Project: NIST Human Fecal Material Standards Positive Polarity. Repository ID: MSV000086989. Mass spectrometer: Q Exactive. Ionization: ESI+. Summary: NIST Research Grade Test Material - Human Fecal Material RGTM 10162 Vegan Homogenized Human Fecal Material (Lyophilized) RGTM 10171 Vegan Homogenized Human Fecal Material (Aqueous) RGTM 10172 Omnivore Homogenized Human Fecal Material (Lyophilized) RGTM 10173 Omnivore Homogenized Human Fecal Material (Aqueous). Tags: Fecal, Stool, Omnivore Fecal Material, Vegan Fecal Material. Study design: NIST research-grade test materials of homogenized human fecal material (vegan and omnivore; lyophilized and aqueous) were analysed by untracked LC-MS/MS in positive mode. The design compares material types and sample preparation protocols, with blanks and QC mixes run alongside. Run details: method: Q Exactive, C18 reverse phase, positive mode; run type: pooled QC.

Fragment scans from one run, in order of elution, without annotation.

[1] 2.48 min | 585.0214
mz,rel. int. (%)
91.8881,2
92.0496,3
108.0446,7
116.0280,2
156.0118,63
157.0150,2
271.0323,100
272.0355,4
314.9962,76
315.9994,10
316.9917,5

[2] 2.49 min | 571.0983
mz,rel. int. (%)
146.0694,4
226.0260,2
293.0143,15
294.0175,2
301.0735,100
302.0771,14
303.0694,3
536.4318,1

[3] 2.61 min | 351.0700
mz,rel. int. (%)
59.0694,2
68.0692,2
78.9059,2
80.9481,2
167.2155,2
173.0953,34
174.0991,5
205.0853,40
206.0886,5
208.0928,2
228.9181,2
231.0708,2
351.0700,100

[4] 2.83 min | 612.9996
mz,rel. int. (%)
70.9893,7
74.9361,6
95.0574,8
124.0233,7
129.0748,6
193.8728,7
328.9854,100
329.9875,12
330.9827,16
384.8980,8
440.7231,9
492.8273,8
519.2156,8
604.8174,8

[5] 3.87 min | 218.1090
mz,rel. int. (%)
53.9081,3
73.9198,3
75.9530,3
82.9452,12
96.9360,3
102.8817,3
141.9876,3
203.0863,33
218.1096,100

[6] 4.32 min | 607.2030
mz,rel. int. (%)
58.0328,1
64.9779,24
83.9745,1
84.9241,2
90.9769,2
126.9268,2
153.9939,1
158.9650,2
182.8872,2
200.9532,32
227.7434,2
322.1056,100
323.1092,19
334.3407,2
336.9277,6
339.1104,2
435.6520,2
513.4492,2
575.9240,2

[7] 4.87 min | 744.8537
mz,rel. int. (%)
64.9779,62
74.0370,7
83.9949,6
97.8904,6
200.9532,100
206.0400,6
258.0583,8
268.8514,6
301.1806,6
336.9279,25
404.4666,8
432.6570,6
674.1259,7

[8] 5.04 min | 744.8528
mz,rel. int. (%)
51.0156,6
54.0464,6
64.9779,60
91.8870,11
93.0387,6
103.0306,6
185.0789,8
200.9530,100
201.9570,8
220.8287,8
226.9519,10
314.8397,10
336.9281,26
419.6986,9
432.3496,9

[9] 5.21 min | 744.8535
mz,rel. int. (%)
64.9779,67
90.9768,8
167.9669,7
192.9181,8
200.9531,100
226.9515,10
336.9276,26
404.9136,7
480.0849,6
594.0856,6

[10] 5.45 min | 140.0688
mz,rel. int. (%)
56.9428,5
57.9354,1
70.0655,3
72.9375,9
74.0968,59
75.1001,3
81.0337,1
88.9321,1
90.9479,5
91.8877,1
95.9850,1
96.0786,1
97.0763,1
97.9690,3
98.0715,1
98.0964,2
103.0043,1
111.0918,1
111.9687,3
112.9670,2
113.9641,28
114.0894,3
116.9723,5
117.9459,1
121.0403,1
124.1124,1
131.9747,3
140.0688,100

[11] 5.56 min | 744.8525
mz,rel. int. (%)
52.9401,4
64.9779,54
90.9552,5
90.9770,6
102.9148,4
116.0976,5
124.1552,5
200.9530,100
202.9984,4
226.9524,11
242.8072,5
336.9282,27
527.7355,6
618.5745,6
637.4968,5
721.1002,5

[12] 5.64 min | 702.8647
mz,rel. int. (%)
90.9768,59
91.8884,9
102.9879,7
109.0413,7
158.9644,64
217.9980,8
226.9520,100
232.0553,7
284.8446,8
294.9398,8
315.2181,9
362.9279,9
368.9366,8
404.1110,8
442.8361,8
546.8388,7
613.6534,7
654.8520,9
665.5264,8

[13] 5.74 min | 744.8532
mz,rel. int. (%)
64.9779,71
70.0834,5
90.9770,8
171.8689,6
171.9538,5
187.1808,5
200.9530,100
248.2583,5
336.9283,22
393.1694,6
404.9137,7

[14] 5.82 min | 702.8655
mz,rel. int. (%)
51.0449,5
52.9786,5
53.0812,5
54.0778,5
75.0315,6
90.9768,81
137.8174,7
157.1784,7
158.9644,62
181.0544,8
226.9519,100
362.9269,12
511.1644,7
549.3502,8
570.4306,9
681.6558,7

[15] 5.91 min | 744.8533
mz,rel. int. (%)
64.9779,53
76.0745,4
90.9768,6
182.2055,4
200.9530,100
201.9341,4
226.9526,7
299.9234,5
336.9285,24
340.0076,4
352.2156,4
370.0884,5

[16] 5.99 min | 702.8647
mz,rel. int. (%)
55.9955,5
63.9866,4
69.8925,4
74.0647,5
90.9769,48
91.8868,8
91.8892,8
97.9390,4
153.9523,4
158.9645,69
226.9520,100
229.1703,5
229.7483,5
362.9264,13
595.3024,5
695.4932,5

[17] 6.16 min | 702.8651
mz,rel. int. (%)
66.0074,4
75.0168,5
75.0698,4
78.9192,4
89.0602,6
90.9769,42
158.9645,61
226.9519,100
362.9269,12
414.4443,5
670.6518,5

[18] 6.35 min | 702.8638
mz,rel. int. (%)
54.9701,4
55.9810,3
60.0916,4
64.9195,4
90.9768,56
91.8886,9
158.9644,69
169.2130,5
216.7888,5
226.9520,100
362.9274,18
440.4586,6
542.8746,6
659.3169,5
687.8777,6

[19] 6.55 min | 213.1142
mz,rel. int. (%)
61.0796,2
76.9996,3
86.0605,3
88.0760,8
91.8886,3
100.1123,8
117.0658,3
145.0437,3
180.8330,3
201.2267,3
213.1142,100

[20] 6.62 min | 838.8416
mz,rel. int. (%)
61.0336,5
62.9653,4
66.9892,5
70.9575,5
76.8974,4
90.9769,46
91.8604,5
124.9572,5
131.1333,5
158.9644,42
178.1509,5
193.1694,7
226.9519,100
267.9976,6
362.9268,15
387.3271,6
400.0006,5
430.9134,7
525.9235,5
718.0250,7
735.7866,6

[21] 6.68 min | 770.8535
mz,rel. int. (%)
90.9769,59
99.0162,6
158.9645,54
226.9521,100
255.9392,7
266.8476,8
300.0255,8
362.9263,10
574.1048,7
581.8528,7

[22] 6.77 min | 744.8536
mz,rel. int. (%)
64.9779,68
79.9417,2
79.9908,2
90.9769,4
91.8889,4
111.0915,2
158.9644,3
167.0479,3
200.9531,100
226.9524,4
250.2284,3
274.3014,3
280.9844,3
297.8677,3
336.9284,14
420.1571,4
428.2264,3
430.1125,3
564.6972,3
565.9548,3
604.1902,3
625.0479,3
696.2574,3

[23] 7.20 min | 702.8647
mz,rel. int. (%)
64.9922,2
76.8927,3
90.9769,46
91.8868,7
158.9645,52
212.1625,3
226.9520,100
227.9560,5
258.1729,3
261.2123,3
294.9401,5
362.9270,9
391.7051,3
414.2249,3
417.1254,3

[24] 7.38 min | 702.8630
mz,rel. int. (%)
59.0498,6
72.0787,4
88.0971,3
89.0597,3
90.9768,49
92.9626,4
158.9644,56
223.0674,3
226.9518,100
309.7609,4
362.9268,9
451.8523,4
518.4207,4

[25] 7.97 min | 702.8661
mz,rel. int. (%)
51.9168,2
56.9673,2
72.9315,2
90.9769,42
158.9644,48
188.1485,2
226.9520,100
227.9550,3
294.9385,2
359.8777,2
362.9271,12
506.8514,2
521.7936,3
575.3988,2

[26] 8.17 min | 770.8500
mz,rel. int. (%)
51.9497,4
59.0496,4
90.9769,55
119.8491,4
158.9644,52
178.8035,4
226.9520,100
229.0018,4
230.0031,5
294.9406,4
313.7332,4
338.3080,4
362.9276,12
391.8759,4
462.7014,4
498.9652,4
574.0695,5
576.4013,4
597.2486,4
608.9033,4
706.8948,5

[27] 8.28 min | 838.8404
mz,rel. int. (%)
90.9768,37
91.8896,1
158.9645,48
226.9520,100
227.9552,4
228.9561,1
294.9394,4
362.9269,13
430.9149,6

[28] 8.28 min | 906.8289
mz,rel. int. (%)
90.9768,44
158.9644,53
159.9676,2
173.0792,1
226.9519,100
227.9552,4
235.1639,1
237.2837,1
239.9527,1
240.0370,1
294.9393,2
362.9272,13
412.2603,1
430.9158,9
537.8712,1
693.3066,1
762.6959,2
867.7476,1

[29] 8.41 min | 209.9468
mz,rel. int. (%)
56.0055,3
58.0658,4
59.0498,3
64.0163,52
64.9779,100
67.0920,3
70.0655,4
75.0794,3
80.9483,4
84.9600,25
86.9559,4
90.9742,4
90.9767,17
92.0512,3
100.0246,4
111.0808,3
111.1475,3
117.9600,19
119.9576,8
124.8761,4
125.9871,4
126.9900,4
128.0197,14
146.0303,23
151.0394,12
192.1028,4

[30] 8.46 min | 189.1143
mz,rel. int. (%)
51.0729,4
57.0764,5
78.9309,12
80.9307,7
105.9633,90
106.9049,48
108.9045,33
118.9497,54
119.9575,24
120.9494,11
120.9654,27
121.9572,7
121.9732,50
123.9731,14
136.9603,8
140.0306,14
140.9518,11
147.9316,44
147.9527,9
149.9312,36
149.9533,34
150.0142,9
165.9631,9
166.9819,52
167.9780,14
168.0251,12
189.1142,100

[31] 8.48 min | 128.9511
mz,rel. int. (%)
68.9937,1
72.9374,1
77.0015,3
77.9991,45
84.0447,5
84.0811,2
86.0067,6
87.0043,100
87.0556,1
88.9528,2
96.0095,5
110.0204,1
111.9688,5
112.9672,2
113.9641,67
